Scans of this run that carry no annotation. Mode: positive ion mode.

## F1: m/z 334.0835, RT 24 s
#m/z (Th),I (%)
288.0522,100
270.0417,87
293.0576,84
311.0681,21
158.9736,13
252.0306,9
289.0555,9
257.0803,8
294.0605,8
176.9839,6
271.0447,6
334.0840,4
292.0658,3
312.0703,2
167.9735,2
86.0959,2
224.0356,2

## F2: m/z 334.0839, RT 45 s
#m/z (Th),I (%)
293.0576,100
288.0522,84
270.0417,71
311.0681,25
158.9735,10
294.0605,9
252.0303,7
289.0551,6
334.0836,6
176.9842,6
271.0444,5
257.0799,4
95.0489,3
312.0708,3
139.0387,2
97.0282,2
224.0364,2
167.9738,1

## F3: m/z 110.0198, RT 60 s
#m/z (Th),I (%)
87.0038,100
96.0091,12
67.0542,9
77.9985,7
81.0697,3
55.0544,2
83.0489,2
88.0037,2
86.0062,2
82.0649,2
92.0491,2
72.9369,2
97.0095,2
53.0388,1
90.9476,1
79.0541,1
68.0495,1
93.0698,1

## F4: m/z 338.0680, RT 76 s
#m/z (Th),I (%)
273.0186,100
240.9662,76
285.0185,67
184.1692,65
226.9506,40
212.9713,25
303.0288,16
258.9769,15
230.9821,14
158.0596,13
176.0705,10
255.0084,10
206.0360,9
219.0316,7
274.0230,7
146.0600,7
214.9873,7
286.0219,6

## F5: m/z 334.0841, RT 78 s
#m/z (Th),I (%)
288.0522,100
293.0576,94
270.0417,85
311.0681,24
158.9736,11
294.0609,9
252.0310,9
289.0549,8
271.0433,6
176.9840,6
334.0837,5
257.0804,4
312.0712,3
224.0368,2
167.9735,1
185.9847,1

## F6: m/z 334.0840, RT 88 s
#m/z (Th),I (%)
288.0522,100
270.0417,81
293.0576,81
311.0679,22
158.9735,12
252.0305,8
289.0555,7
294.0602,6
271.0444,6
176.9841,6
299.0336,5
287.0339,5
334.0846,5
257.0802,5
257.0236,2
224.0368,2
312.0698,2
221.0116,2

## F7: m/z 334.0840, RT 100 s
#m/z (Th),I (%)
288.0523,100
293.0577,92
270.0418,84
311.0680,26
299.0341,13
287.0338,12
158.9736,11
252.0301,9
294.0603,7
176.9845,7
271.0438,6
334.0836,6
289.0547,6
257.0802,5
257.0238,4
224.0374,3
118.0647,2
312.0711,2

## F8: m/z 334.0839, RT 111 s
#m/z (Th),I (%)
288.0522,100
270.0417,80
293.0576,78
311.0681,22
158.9736,12
176.9842,8
252.0304,8
294.0608,8
289.0551,7
271.0444,6
334.0842,5
257.0797,3
224.0351,3
299.0347,3
287.0334,2
167.9736,2
312.0717,2

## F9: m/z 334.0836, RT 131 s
#m/z (Th),I (%)
288.0522,100
270.0417,81
293.0576,67
311.0682,16
158.9736,12
289.0553,9
252.0303,8
176.9842,7
271.0448,6
294.0609,6
121.0284,5
334.0826,4
257.0799,4
224.0367,3
312.0710,1

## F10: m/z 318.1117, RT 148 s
#m/z (Th),I (%)
272.0800,100
290.0905,34
254.0688,11
102.0912,8
295.0953,7
278.0493,6
273.0840,5
255.0854,4
116.1066,4
236.0574,4
229.0737,3
124.1199,3
211.0640,3
123.1165,3
103.0945,3
209.0805,2
117.1101,2
95.0492,2

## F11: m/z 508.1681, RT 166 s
#m/z (Th),I (%)
248.0888,100
283.0687,96
168.0416,24
239.0791,12
284.0714,7
138.0160,6
283.0994,4
249.0923,3
162.0909,3
301.1068,2
254.0689,2
280.0256,2
208.0969,2
298.0357,2
181.9894,2
466.9970,2
114.9143,2
103.0113,1

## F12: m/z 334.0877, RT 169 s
#m/z (Th),I (%)
215.0310,100
293.0576,73
288.0525,66
270.0418,52
142.0295,33
311.0683,18
158.9738,6
216.0341,6
252.0305,6
294.0614,5
265.0377,5
257.0804,5
176.9843,5
287.1384,4
116.1069,4
289.0570,4
271.0460,3
269.0091,3

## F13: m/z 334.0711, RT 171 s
#m/z (Th),I (%)
293.0577,100
288.0522,85
215.0311,85
270.0417,73
311.0684,26
142.0295,26
334.0746,26
265.0377,11
294.0607,10
158.9736,9
165.0240,8
257.0800,8
252.0301,8
289.0542,6
176.9842,6
271.0453,5
188.0707,5
216.0344,4

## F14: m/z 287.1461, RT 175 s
#m/z (Th),I (%)
163.0723,100
113.0594,34
181.0829,27
151.0723,21
225.1089,13
195.0983,10
195.1130,7
165.0881,6
165.0544,4
164.0768,3
69.0335,3
177.0882,3
223.1087,2
157.0967,2
241.1181,1
55.0295,1
207.0990,1
206.1174,1

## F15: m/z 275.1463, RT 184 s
#m/z (Th),I (%)
151.0724,100
195.0986,35
165.0881,31
257.0804,26
213.1090,13
186.0580,11
230.0842,9
123.1166,5
229.0852,5
81.0698,4
102.0912,4
201.0906,3
138.1037,3
239.0702,3
202.1074,3
107.0853,3
86.0600,3
211.0751,3

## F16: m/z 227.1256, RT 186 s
#m/z (Th),I (%)
150.0911,100
151.0945,24
165.0881,18
168.1015,8
180.1016,8
208.0965,6
190.0859,6
227.1272,5
191.1064,5
209.1171,4
195.0987,4
163.1115,4
121.1010,4
80.0493,3
101.0596,3
162.0909,3
167.0701,3
181.1220,3

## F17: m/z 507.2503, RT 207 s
#m/z (Th),I (%)
249.1066,100
337.1588,21
507.2518,20
281.1327,18
293.1329,7
325.1587,7
245.0692,6
177.0881,6
250.1093,5
205.0805,4
263.0796,3
163.0724,3
467.1957,3
207.0988,2
338.1620,1
475.2239,1
227.0580,1
261.1063,1

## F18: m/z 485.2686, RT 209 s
#m/z (Th),I (%)
195.0986,100
165.0880,63
227.1247,22
207.0985,15
177.0879,13
315.0752,12
151.0724,10
297.0641,9
163.0726,8
239.1244,7
196.1024,6
357.1636,5
188.0702,5
202.0860,4
118.0646,4
283.1509,4
389.1903,4
203.0705,4

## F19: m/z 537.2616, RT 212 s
#m/z (Th),I (%)
249.1066,100
337.1588,26
475.2238,20
507.2500,18
281.1328,17
217.0805,12
293.1328,10
261.1067,10
205.0805,9
250.1096,5
443.1976,5
161.0542,4
325.1585,3
476.2260,3
508.2513,2
237.1063,2
173.0544,2
338.1613,2

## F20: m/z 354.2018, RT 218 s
#m/z (Th),I (%)
179.1175,100
293.1326,68
354.2009,58
308.1960,40
249.1081,24
223.1074,16
279.1194,16
217.0814,10
208.1440,9
321.1274,9
163.0724,9
247.0930,9
261.1066,7
180.1205,5
325.1585,5
141.0654,5
86.0962,5
309.1994,4

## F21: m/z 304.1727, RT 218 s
#m/z (Th),I (%)
113.0595,100
243.0985,21
232.0682,11
219.0649,10
274.9981,6
259.1198,5
257.1276,5
261.0756,4
151.0389,4
165.0884,4
69.0334,4
114.0627,4
163.0729,3
195.0987,3
231.0645,3
263.0548,3
213.0545,3
286.1067,3

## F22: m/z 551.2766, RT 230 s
#m/z (Th),I (%)
337.1585,100
551.2764,33
249.1065,32
293.1326,29
325.1585,22
369.1845,18
205.0804,17
338.1613,7
237.1064,4
261.1064,3
519.2505,2
217.0802,2
326.1620,2
294.1352,1
370.1860,1
250.1089,1

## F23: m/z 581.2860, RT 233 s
#m/z (Th),I (%)
337.1585,100
519.2498,98
249.1064,82
261.1065,72
293.1325,57
205.0804,39
369.1847,35
551.2764,34
325.1583,17
520.2520,10
173.0540,9
281.1322,8
338.1605,7
581.2812,5
217.0801,4
552.2805,4
262.1096,4
250.1086,4

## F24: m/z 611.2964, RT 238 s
#m/z (Th),I (%)
337.1586,100
519.2498,66
249.1065,39
261.1065,29
369.1846,28
293.1326,26
551.2762,25
487.2236,16
205.0804,13
367.1687,12
173.0542,12
325.1588,11
549.2601,9
563.2750,8
338.1611,8
520.2527,8
217.0800,7
581.2864,5

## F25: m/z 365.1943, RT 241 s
#m/z (Th),I (%)
365.1926,100
329.1739,87
289.1427,76
347.1837,75
271.1323,67
137.0958,38
165.0906,37
311.1635,35
221.1163,31
243.1373,30
215.1273,28
307.1529,26
163.0732,23
225.1271,20
109.0646,20
283.1691,18
269.1544,18
287.1638,17

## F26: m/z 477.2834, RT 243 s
#m/z (Th),I (%)
459.2733,100
85.0646,87
113.0594,78
477.2894,75
441.2621,71
423.2516,63
311.1997,63
329.2111,42
405.2412,41
293.1893,40
281.1530,34
299.1633,30
67.0542,24
401.2306,23
95.0490,20
460.2769,19
263.1426,17
123.0803,13

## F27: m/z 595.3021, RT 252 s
#m/z (Th),I (%)
337.1586,100
369.1846,42
249.1065,35
595.3019,19
338.1613,7
370.1874,3
250.1091,2

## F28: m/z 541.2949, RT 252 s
#m/z (Th),I (%)
207.0984,100
177.0879,85
283.1507,66
301.1611,22
195.0986,21
165.0880,12
269.1349,6
253.1402,5
315.1768,5
208.1018,4
284.1532,4
227.1246,4
178.0919,3
541.2900,2
321.0634,2
225.1091,2
302.1632,1
523.0920,1

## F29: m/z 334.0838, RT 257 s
#m/z (Th),I (%)
293.0575,100
288.0519,77
270.0417,65
334.0822,31
311.0681,26
273.0751,23
315.0644,11
158.9735,9
294.0605,8
273.1088,8
252.0306,7
287.0709,6
257.0802,6
316.0672,5
95.0852,5
289.0557,5
271.0455,5
173.0957,5

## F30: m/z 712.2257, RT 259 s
#m/z (Th),I (%)
392.0653,100
448.1278,75
336.0030,17
393.0681,11
449.1309,11
345.0157,7
374.0549,5
350.0547,3
334.9950,3
278.9816,2
391.0571,2
419.0889,2
337.0060,1
489.1546,1
363.0255,1
180.1014,1
280.0493,1

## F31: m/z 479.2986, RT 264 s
#m/z (Th),I (%)
85.0646,100
443.2781,95
113.0594,93
425.2676,90
109.1010,90
461.2889,80
415.2836,51
159.1164,51
81.0697,45
147.1165,38
397.2727,38
221.1528,31
67.0542,29
145.1009,28
407.2568,28
267.2098,28
283.1694,27
107.0853,26

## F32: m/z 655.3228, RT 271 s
#m/z (Th),I (%)
337.1587,100
217.0804,49
563.2756,47
369.1847,47
249.1066,41
261.1066,37
293.1327,33
325.1586,22
595.3019,16
607.3021,16
531.2499,13
367.1689,9
279.1171,8
338.1616,7
564.2786,7
593.2867,5
625.3135,4
370.1867,4

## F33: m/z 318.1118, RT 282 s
#m/z (Th),I (%)
272.0800,100
290.0904,29
295.0956,20
254.0691,11
287.0181,8
147.0912,7
273.0828,6
277.0858,5
187.1113,4
301.1789,4
236.0572,4
229.1224,4
229.1577,3
313.1065,3
229.0741,3
247.1315,3
318.1119,2
145.1008,2

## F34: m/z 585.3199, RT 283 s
#m/z (Th),I (%)
165.0879,100
195.0984,97
177.0878,60
207.0984,56
283.1506,26
301.1608,6
253.1400,5
271.1507,5
241.1403,4
289.1611,4
196.1020,4
166.0923,3
585.3230,3
208.1020,3
269.1347,2
377.2134,2
284.1534,2
178.0921,2

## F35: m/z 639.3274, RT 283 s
#m/z (Th),I (%)
639.3272,100
337.1584,38
293.1325,19
369.1845,16
249.1064,14
177.0879,13
413.2104,12
165.0879,11
207.0983,11
261.1063,8
607.3011,7
195.0986,6
325.1585,6
381.1843,5
534.2487,5
310.1476,5
281.1322,5
575.2757,4

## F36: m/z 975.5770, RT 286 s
#m/z (Th),I (%)
513.2811,100
387.2130,18
485.2864,17
514.2847,16
484.2658,3
486.2903,2
388.2167,2
317.1349,1

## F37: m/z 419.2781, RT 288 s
#m/z (Th),I (%)
383.2572,100
401.2680,82
365.2464,78
107.0853,68
95.0853,62
121.1009,58
133.1009,58
81.0697,56
419.2836,54
93.0697,51
159.1165,50
119.0853,50
147.1165,44
135.1166,42
109.1010,39
161.1320,39
173.1321,35
145.1008,35

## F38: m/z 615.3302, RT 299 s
#m/z (Th),I (%)
207.0983,100
177.0878,97
283.1505,37
163.0722,16
253.1400,11
269.1350,10
301.1608,9
239.1245,9
208.1018,5
587.3868,5
178.0921,4
284.1533,3
315.1771,3
225.1089,2
195.0985,1
193.0822,1
287.1443,1
223.1295,1

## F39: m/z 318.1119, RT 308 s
#m/z (Th),I (%)
272.0800,100
290.0905,31
295.0957,25
254.0691,12
273.0833,5
277.0866,5
236.0579,4
318.1123,4
313.1062,4
135.0798,3
229.0740,3
161.0960,2
147.1165,2
211.0642,2
291.0926,2
273.1255,2
121.0646,2
296.0996,2

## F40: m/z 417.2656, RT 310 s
#m/z (Th),I (%)
417.2638,100
306.1230,53
134.0960,51
214.1069,48
93.0697,48
399.2513,48
107.0852,47
81.0697,46
121.1009,43
95.0853,43
105.0696,43
119.0853,41
188.0549,41
159.1163,39
161.1321,39
133.1008,38
173.1319,35
83.0489,33

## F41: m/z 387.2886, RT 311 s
#m/z (Th),I (%)
95.0853,100
81.0697,89
107.0854,86
387.2936,84
369.2787,78
109.1009,73
121.1009,65
93.0698,54
119.0853,53
135.1165,51
145.1007,50
159.1164,49
133.1010,48
147.1165,47
161.1324,45
123.1167,42
173.1322,40
105.0696,38

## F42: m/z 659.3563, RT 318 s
#m/z (Th),I (%)
207.0984,100
177.0879,100
283.1507,35
163.0723,19
253.1403,8
269.1350,8
239.1245,8
301.1611,7
208.1018,5
178.0921,3
237.1090,3
284.1533,3
223.1296,2
329.1927,2
377.2136,2
597.3206,2
225.1091,1
315.1772,1

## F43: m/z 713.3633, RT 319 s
#m/z (Th),I (%)
651.3280,100
337.1587,85
369.1847,38
652.3303,20
683.3530,16
207.0985,14
177.0879,13
413.2108,13
261.1065,9
338.1613,7
293.1326,4
370.1873,3
684.3572,3
305.1321,3
280.2623,2
283.1505,2
381.1845,2
619.3030,2

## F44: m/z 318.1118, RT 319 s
#m/z (Th),I (%)
272.0801,100
290.0906,29
295.0959,29
254.0692,11
273.0834,6
277.0852,5
318.1118,4
313.1059,4
262.1438,4
213.1269,4
236.0574,4
229.0739,3
296.0984,3
81.0696,2
60.0446,2
211.0645,2
278.1754,2
95.0853,2

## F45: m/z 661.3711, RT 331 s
#m/z (Th),I (%)
207.0984,100
177.0878,86
283.1506,60
301.1610,18
315.1767,7
269.1348,5
253.1402,5
163.0721,5
208.1017,5
284.1531,4
239.1245,4
178.0919,3
225.1092,1
302.1637,1

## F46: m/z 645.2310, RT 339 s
#m/z (Th),I (%)
392.0654,100
448.1278,95
336.0029,17
449.1306,12
393.0683,10
345.0162,7
374.0543,5
207.0989,3
177.0884,3
334.9954,3
350.0535,2
278.9810,2
419.0872,2
391.0653,1
325.1397,1
363.0266,1
616.3662,1
283.1502,1

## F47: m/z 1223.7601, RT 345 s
#m/z (Th),I (%)
616.3651,100
630.3802,58
617.3681,14
631.3835,8
360.2244,3
588.3714,2
602.3874,1
301.1875,1

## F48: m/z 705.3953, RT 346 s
#m/z (Th),I (%)
207.0984,100
177.0879,97
283.1506,46
301.1610,12
377.2131,6
253.1401,5
208.1016,5
178.0919,4
269.1348,4
329.1920,3
284.1535,3
359.2019,3
163.0723,2
272.0793,1
225.1096,1
302.1621,1

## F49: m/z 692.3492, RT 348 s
#m/z (Th),I (%)
646.3465,100
647.3494,22
340.1531,10
490.2672,6
207.0982,6
604.3361,6
177.0878,6
508.2711,6
242.1129,4
368.1494,3
358.1641,3
434.1927,3
224.1641,2
283.1501,2
353.1747,2
451.2573,2
518.2675,2
243.1162,2

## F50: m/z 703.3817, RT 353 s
#m/z (Th),I (%)
177.0879,100
207.0984,89
283.1507,32
301.1613,7
253.1401,6
208.1018,4
178.0918,4
377.2131,3
284.1536,3
329.1927,2
269.1344,2
359.2029,1
225.1089,1

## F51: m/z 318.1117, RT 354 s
#m/z (Th),I (%)
272.0800,100
290.0903,31
295.0958,31
60.0445,22
254.0693,11
277.0861,7
318.1142,6
273.0833,6
282.2795,6
278.1754,6
236.0572,4
300.2890,4
109.1009,4
81.0696,4
313.1059,3
121.0647,3
95.0853,3
262.1191,3

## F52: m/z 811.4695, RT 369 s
#m/z (Th),I (%)
365.1687,100
321.1791,82
366.1721,13
322.1825,10
62.9818,6
362.2060,3
339.1894,2
133.0232,2

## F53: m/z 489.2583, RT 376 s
#m/z (Th),I (%)
407.2544,100
104.9921,90
429.2362,43
408.2577,14
444.2733,9
392.0653,9
196.1329,8
448.2256,7
489.2549,7
448.2799,7
448.1271,6
430.2394,6
311.1237,5
208.0941,5
383.1808,5
62.9818,4
222.9859,4
177.0879,4

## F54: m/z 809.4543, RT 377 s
#m/z (Th),I (%)
365.1685,100
321.1789,88
366.1719,13
322.1823,10
62.9818,10
339.1891,3
133.0233,2
362.2056,2
277.1530,1

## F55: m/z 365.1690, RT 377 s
#m/z (Th),I (%)
321.1790,100
365.1685,40
62.9818,23
322.1824,13
198.1121,13
133.0232,5
339.1888,4
362.2057,4
329.2107,3
168.1014,3
347.2200,2
161.1319,2
95.0851,2
119.0853,2
117.0282,2
189.1632,2
107.0854,2
109.1008,2

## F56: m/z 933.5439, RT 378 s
#m/z (Th),I (%)
407.2542,100
104.9921,65
489.2572,62
429.2361,58
408.2576,13
448.2808,12
490.2609,9
430.2393,8
470.2623,2
449.2832,2

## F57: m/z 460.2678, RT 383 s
#m/z (Th),I (%)
214.1071,100
322.1637,88
460.2641,61
170.1172,58
69.0698,49
442.2553,46
119.0852,42
276.1591,38
95.0853,37
81.0697,33
121.1011,33
161.1322,31
107.0853,29
109.1009,27
85.0646,27
93.0697,26
441.3055,25
229.1579,24

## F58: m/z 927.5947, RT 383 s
#m/z (Th),I (%)
927.5867,100
452.2758,76
453.2793,18
895.5583,11
498.2417,10
225.0427,9
867.5657,8
236.0893,7
423.2193,7
768.4945,6
434.2668,5
754.4840,4
207.0319,4
896.5618,4
632.3646,4
655.4153,3
528.1918,3
745.4468,3

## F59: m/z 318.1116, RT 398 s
#m/z (Th),I (%)
272.0799,100
295.0958,31
290.0905,29
254.0690,11
278.1746,9
318.1123,8
273.0830,7
277.0858,6
60.0440,6
313.1064,4
69.0698,4
229.0740,4
121.0643,3
236.0572,3
296.0994,3
95.0847,3
244.1767,3
81.0693,2

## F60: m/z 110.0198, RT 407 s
#m/z (Th),I (%)
87.0038,100
110.0197,19
96.0091,14
67.0542,10
77.9986,9
99.0133,5
82.0649,4
81.0697,4
92.0493,4
88.0041,3
98.0133,3
97.0093,3
72.9369,3
55.0544,3
68.0493,2
90.9476,2
93.0696,2
70.0650,2

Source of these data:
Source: Alternaria
Acquired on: Q Exactive
Method: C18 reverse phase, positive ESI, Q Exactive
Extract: ethyl acetate
Material: fungal culture extract
Time: 3 weeks
Study: Chemical and Genetic Fungal Diversity
Repository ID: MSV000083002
